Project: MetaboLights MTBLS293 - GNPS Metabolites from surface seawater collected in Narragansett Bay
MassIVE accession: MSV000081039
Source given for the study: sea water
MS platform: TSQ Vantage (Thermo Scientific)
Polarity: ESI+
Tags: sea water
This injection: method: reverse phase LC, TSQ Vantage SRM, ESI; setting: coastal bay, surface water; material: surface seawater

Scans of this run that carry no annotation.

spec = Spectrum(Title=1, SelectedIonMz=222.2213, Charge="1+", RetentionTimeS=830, mz_values=[95.063, 123.022, 152.179, 154.185, 163.107, 176.015, 180.049, 180.917, 204.050, 205.059], intensity_values=[8, 24, 10, 12, 8, 4, 6, 16, 9, 100])

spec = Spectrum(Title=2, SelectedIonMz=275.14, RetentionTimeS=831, mz_values=[215.126, 231.090, 232.970, 234.024, 235.119, 257.076, 258.186], intensity_values=[30, 4, 4, 6, 6, 100, 11])

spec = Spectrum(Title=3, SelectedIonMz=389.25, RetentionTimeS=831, mz_values=[149.096, 181.225, 222.241, 242.835, 261.904, 273.038, 308.287, 317.253, 319.261, 321.345, 331.178, 332.218, 352.936, 371.249], intensity_values=[6, 13, 7, 7, 9, 12, 10, 6, 10, 7, 100, 10, 27, 78])

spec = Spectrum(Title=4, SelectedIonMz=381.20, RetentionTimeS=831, mz_values=[195.077, 291.281, 309.332, 326.959, 335.047, 336.022, 345.100, 363.069], intensity_values=[6, 37, 14, 12, 14, 7, 92, 100])

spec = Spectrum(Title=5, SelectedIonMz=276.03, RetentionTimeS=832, mz_values=[134.935, 190.126, 197.167, 208.145, 212.922, 215.060, 231.082, 234.874, 239.032, 244.070, 252.880, 257.137, 258.135, 259.088], intensity_values=[9, 8, 9, 9, 14, 45, 8, 100, 9, 8, 13, 11, 28, 13])

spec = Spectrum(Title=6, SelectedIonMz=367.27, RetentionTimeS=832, mz_values=[117.031, 174.957, 193.173, 233.062, 251.210, 260.295, 291.362, 309.200, 321.181, 324.342, 330.874, 346.712, 348.139, 349.052], intensity_values=[36, 100, 16, 62, 19, 11, 9, 15, 62, 10, 50, 9, 20, 78])

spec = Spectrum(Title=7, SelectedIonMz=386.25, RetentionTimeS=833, mz_values=[218.202, 244.286, 311.092, 323.215, 324.390, 328.337, 333.237, 340.361, 344.862, 351.092, 358.370, 368.053, 369.163, 376.437], intensity_values=[9, 11, 11, 75, 13, 12, 18, 24, 17, 27, 19, 67, 100, 17])

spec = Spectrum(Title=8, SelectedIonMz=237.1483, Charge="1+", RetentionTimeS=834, mz_values=[121.053, 131.084, 135.017, 149.014, 159.088, 161.022, 162.989, 173.195, 177.084, 180.956, 191.140, 201.052, 219.052], intensity_values=[4, 5, 8, 5, 100, 6, 10, 7, 37, 30, 6, 6, 37])

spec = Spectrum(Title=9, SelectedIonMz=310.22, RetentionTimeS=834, mz_values=[222.248, 232.878, 236.755, 242.286, 265.250, 268.763, 292.051, 293.109], intensity_values=[6, 8, 4, 12, 21, 12, 27, 100])

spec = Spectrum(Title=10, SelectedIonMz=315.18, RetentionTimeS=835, mz_values=[147.029, 149.063, 185.132, 207.102, 215.012, 228.807, 241.019, 255.244, 259.202, 269.254, 273.803, 279.213, 288.250, 297.106], intensity_values=[7, 8, 21, 7, 10, 14, 64, 67, 9, 18, 7, 25, 7, 100])

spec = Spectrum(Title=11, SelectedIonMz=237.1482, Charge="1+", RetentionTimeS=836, mz_values=[136.097, 138.061, 150.190, 159.090, 160.041, 162.120, 163.155, 164.016, 174.190, 178.099, 181.007, 181.960, 202.091, 220.065], intensity_values=[5, 4, 6, 18, 100, 6, 5, 12, 8, 38, 12, 27, 10, 53])

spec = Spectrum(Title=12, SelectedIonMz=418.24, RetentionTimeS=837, mz_values=[159.175, 171.157, 198.774, 217.223, 254.278, 311.210, 346.924, 349.248, 365.260, 368.250, 372.138, 383.030, 400.189, 401.075], intensity_values=[31, 54, 31, 30, 28, 36, 33, 32, 53, 44, 35, 67, 96, 100])

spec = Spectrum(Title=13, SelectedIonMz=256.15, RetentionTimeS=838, mz_values=[130.081, 179.013, 205.078, 214.910, 221.059, 238.166, 239.013], intensity_values=[12, 15, 4, 9, 4, 15, 100])

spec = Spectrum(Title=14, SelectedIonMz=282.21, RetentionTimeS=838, mz_values=[134.077, 152.992, 195.182, 200.073, 210.226, 211.062, 224.946, 226.111, 237.182, 246.075, 261.016, 264.093, 265.016, 275.710], intensity_values=[100, 7, 7, 8, 7, 60, 9, 18, 25, 9, 11, 31, 57, 20])

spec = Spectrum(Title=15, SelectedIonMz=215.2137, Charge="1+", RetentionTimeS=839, mz_values=[94.903, 118.960, 130.965, 143.068, 154.982, 169.072, 172.124, 173.072, 173.926, 182.899, 194.162, 197.028, 197.930, 206.006], intensity_values=[34, 16, 14, 13, 19, 25, 12, 40, 77, 16, 47, 100, 35, 17])

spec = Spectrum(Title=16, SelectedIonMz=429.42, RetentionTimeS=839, mz_values=[140.054, 249.064, 290.206, 351.710, 393.037, 411.099, 412.097], intensity_values=[50, 4, 100, 4, 4, 10, 47])

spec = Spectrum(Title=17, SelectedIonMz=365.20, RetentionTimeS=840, mz_values=[204.982, 206.992, 231.180, 241.116, 249.186, 293.031, 310.351, 311.181, 318.985, 323.929, 329.267, 346.360, 347.105, 356.107], intensity_values=[8, 8, 11, 16, 16, 8, 13, 12, 8, 26, 59, 35, 100, 9])

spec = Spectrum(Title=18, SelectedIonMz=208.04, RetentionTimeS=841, mz_values=[119.976, 125.901, 147.096, 149.061, 151.960, 162.166, 166.027, 166.989, 169.052, 172.159, 180.162, 184.921, 190.239, 196.043], intensity_values=[6, 11, 23, 17, 8, 5, 18, 100, 5, 7, 6, 23, 12, 7])

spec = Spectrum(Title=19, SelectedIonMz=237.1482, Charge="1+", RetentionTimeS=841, mz_values=[136.964, 153.008, 161.025, 162.932, 179.085, 180.985, 193.057, 196.970, 203.022, 220.981], intensity_values=[8, 11, 8, 6, 14, 5, 10, 27, 7, 100])

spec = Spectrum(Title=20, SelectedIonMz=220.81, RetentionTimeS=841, mz_values=[121.137, 132.983, 135.926, 161.074, 175.214, 176.189, 177.024, 178.978, 193.090, 199.778, 203.008, 204.044, 208.933, 212.163], intensity_values=[23, 24, 11, 19, 24, 31, 32, 21, 35, 33, 100, 36, 37, 15])

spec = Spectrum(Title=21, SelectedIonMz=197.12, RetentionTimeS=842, mz_values=[94.939, 119.012, 135.100, 136.924, 155.962, 161.036, 179.059], intensity_values=[20, 4, 13, 5, 6, 11, 100])

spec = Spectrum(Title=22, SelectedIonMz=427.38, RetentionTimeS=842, mz_values=[128.964, 147.091, 233.065, 246.728, 269.000, 287.006, 315.026, 367.442, 380.999, 382.079, 389.317, 391.358, 396.208, 408.989], intensity_values=[25, 6, 10, 7, 100, 60, 11, 7, 7, 7, 6, 8, 15, 49])

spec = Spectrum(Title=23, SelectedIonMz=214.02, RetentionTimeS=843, mz_values=[94.927, 126.095, 143.058, 157.832, 171.081, 172.982, 184.149, 185.154, 186.161, 195.139, 196.086, 196.972, 202.006, 205.088], intensity_values=[12, 19, 18, 65, 27, 100, 20, 39, 24, 25, 60, 16, 47, 20])

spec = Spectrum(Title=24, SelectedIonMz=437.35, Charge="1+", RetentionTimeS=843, mz_values=[304.048, 340.143, 391.078, 391.922, 402.279, 419.088, 419.935, 424.949], intensity_values=[8, 5, 18, 100, 5, 29, 10, 10])

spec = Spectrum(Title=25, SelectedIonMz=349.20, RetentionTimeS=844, mz_values=[173.222, 186.949, 197.069, 247.251, 257.130, 259.059, 267.018, 271.306, 285.163, 289.191, 295.117, 303.201, 313.081, 331.151], intensity_values=[6, 6, 11, 8, 10, 5, 9, 5, 35, 5, 8, 21, 22, 100])

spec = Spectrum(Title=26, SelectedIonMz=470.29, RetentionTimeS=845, mz_values=[215.163, 304.939, 378.665, 425.257, 433.148, 435.180, 451.413, 452.271, 453.104, 453.693], intensity_values=[21, 9, 4, 6, 5, 60, 5, 5, 100, 5])

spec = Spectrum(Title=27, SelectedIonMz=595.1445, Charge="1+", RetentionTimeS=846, mz_values=[287.037, 308.818, 386.183, 416.763, 471.330, 559.512, 560.210, 562.412, 563.174, 567.375, 567.983, 576.777, 577.326, 578.036], intensity_values=[100, 69, 5, 9, 5, 7, 12, 11, 4, 9, 8, 9, 4, 5])

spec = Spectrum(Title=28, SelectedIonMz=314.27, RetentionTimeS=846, mz_values=[248.117, 266.158, 278.210, 296.272], intensity_values=[5, 28, 70, 100])

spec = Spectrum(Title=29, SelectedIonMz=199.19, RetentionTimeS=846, mz_values=[68.954, 81.117, 83.008, 84.017, 97.018, 97.938, 116.939, 121.006, 122.084, 143.042, 156.999, 157.920, 171.112, 181.056], intensity_values=[6, 6, 9, 10, 7, 8, 5, 5, 5, 10, 16, 100, 9, 25])

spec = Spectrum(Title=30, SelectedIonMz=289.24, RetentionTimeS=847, mz_values=[133.126, 145.022, 195.199, 207.143, 225.137, 227.074, 233.208, 240.292, 247.204, 247.817, 253.002, 271.171, 271.748, 276.999], intensity_values=[14, 19, 11, 23, 15, 14, 10, 11, 33, 32, 23, 100, 10, 11])
